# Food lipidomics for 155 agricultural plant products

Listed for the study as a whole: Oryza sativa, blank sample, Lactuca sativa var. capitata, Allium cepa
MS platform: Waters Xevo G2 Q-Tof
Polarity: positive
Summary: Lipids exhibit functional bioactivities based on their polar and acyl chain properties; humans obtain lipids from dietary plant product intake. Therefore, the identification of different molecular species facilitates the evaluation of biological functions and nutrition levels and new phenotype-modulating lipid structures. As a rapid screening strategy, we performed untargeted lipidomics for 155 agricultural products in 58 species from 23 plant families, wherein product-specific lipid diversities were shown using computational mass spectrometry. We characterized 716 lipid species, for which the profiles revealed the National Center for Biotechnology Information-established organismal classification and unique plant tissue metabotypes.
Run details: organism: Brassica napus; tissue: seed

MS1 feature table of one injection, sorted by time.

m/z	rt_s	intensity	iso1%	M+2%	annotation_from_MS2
796.5485	180	2.2e3	-	-
413.3386	183	2.7e4	34	5
149.9314	188	2.5e3	-	-
449.3359	191	3.1e3	-	-
391.2816	192	1.2e5	28	5
149.0229	192	1.1e4	11	-
798.5685	192	6.8e3	-	-
413.2634	192	5.6e3	-	-
583.3951	192	3.6e3	35	-
799.5890	192	2.4e3	45	-
422.3247	192	2.1e3	39	-
279.1580	193	6.9e3	16	-
578.4379	193	4.7e3	45	-
167.0337	193	4.2e3	12	-
803.5374	193	2.2e3	-	-
429.2380	193	2.1e3	24	-
371.3125	195	9.4e3	24	-
443.3836	195	2.1e3	-	-
425.3727	195	3.8e3	-	-
337.3076	196	3.2e4	26	-
354.3340	196	1.1e4	26	3
319.2963	196	3.0e3	-	-
405.2949	199	2.1e3	-	-
429.3736	200	2.4e3	34	-
926.5678	200	2.2e3	-	-
580.4541	201	1.1e4	29	7
585.4106	201	5.7e3	50	-
383.3651	201	5.4e3	33	-
750.4996	202	6.3e3	49	-
800.5754	203	3.3e3	38	-
338.3393	206	5.0e4	25	2
594.4694	210	2.4e4	37	-
599.4251	210	8.0e3	-	-
398.3809	210	2.9e3	-	-
1176.8638	210	2.2e3	-	-
1170.9017	210	1.9e3	-	-
874.5387	211	7.0e3	-	-
419.3128	212	5.4e4	29	-
441.2949	213	2.9e3	26	-
752.5220	214	1.1e4	-	-
477.3663	214	2.2e3	-	-
765.5259	216	2.0e3	-	-
399.3434	217	1.5e4	28	4
416.3694	217	2.9e3	-	-
850.5387	219	2.5e4	48	-
778.5336	219	2.1e4	47	-	PC 36:6, C44H76NO8P [M+H]+
833.5106	219	5.5e3	-	-
433.3298	220	4.5e3	28	-
876.5536	222	2.2e4	-	-	PI 36:4, C45H79O13P [M+NH4]+
881.5022	222	4.5e3	-	-
878.5607	222	4.0e3	-	-
728.5178	223	4.9e3	47	-
754.5327	226	2.0e4	49	15
762.5219	226	3.5e3	-	-
732.5523	227	2.7e3	-	-
340.3557	228	3.5e3	-	-
858.5053	229	2.5e3	-	-
780.5481	230	2.0e5	49	15	PC 36:5, C44H78NO8P [M+H]+
853.5570	230	2.5e4	-	-
835.5266	230	1.8e4	45	-
575.4995	230	6.1e3	-	-
742.5321	230	2.2e3	-	-
878.5722	233	1.6e4	49	16	PI 36:3, C45H81O13P [M+NH4]+
444.3999	233	6.1e3	-	-
731.5399	233	3.1e3	-	-
427.3751	234	4.1e4	27	-
738.5022	234	1.6e4	-	-	PE 36:5, C41H72NO8P [M+H]+
444.4037	234	1.3e4	28	-
485.4301	234	3.7e3	-	-
861.5460	234	3.6e3	-	-
648.5157	234	3.2e3	-	-
447.3452	237	2.9e3	25	-
728.5199	238	4.5e3	-	-
756.5481	239	7.5e4	47	12	PC 34:3, C42H78NO8P [M+H]+
716.5623	240	3.3e3	39	-
963.5987	240	2.2e3	-	-
782.5649	242	4.8e5	50	15
804.5442	242	5.6e3	-	-
744.5534	242	2.6e3	49	-
854.5707	243	1.3e4	47	16	PI 34:1, C43H81O13P [M+NH4]+
714.5003	243	5.6e3	61	-
840.6151	243	5.5e3	45	-
732.5475	246	1.9e4	40	-
740.5186	247	5.3e4	49	13	PE 36:4, C41H74NO8P [M+H]+
602.4751	247	1.1e4	36	-
762.4976	247	3.3e3	41	-
880.5864	248	6.6e3	36	22
808.5816	248	5.6e3	30	-
766.5563	248	5.2e3	-	-
730.5351	250	6.0e3	29	-
399.3522	252	2.4e3	-	-
758.5648	253	2.4e5	50	13	PC 34:2, C42H80NO8P [M+H]+
781.5503	253	2.4e3	-	-
415.3555	253	3.1e3	-	-
416.3623	255	2.2e4	34	-
433.3660	255	2.6e3	-	-
796.5785	256	2.0e3	52	-
784.5801	257	7.9e5	48	14
842.6323	257	1.1e4	-	-
806.5622	257	7.6e3	49	-
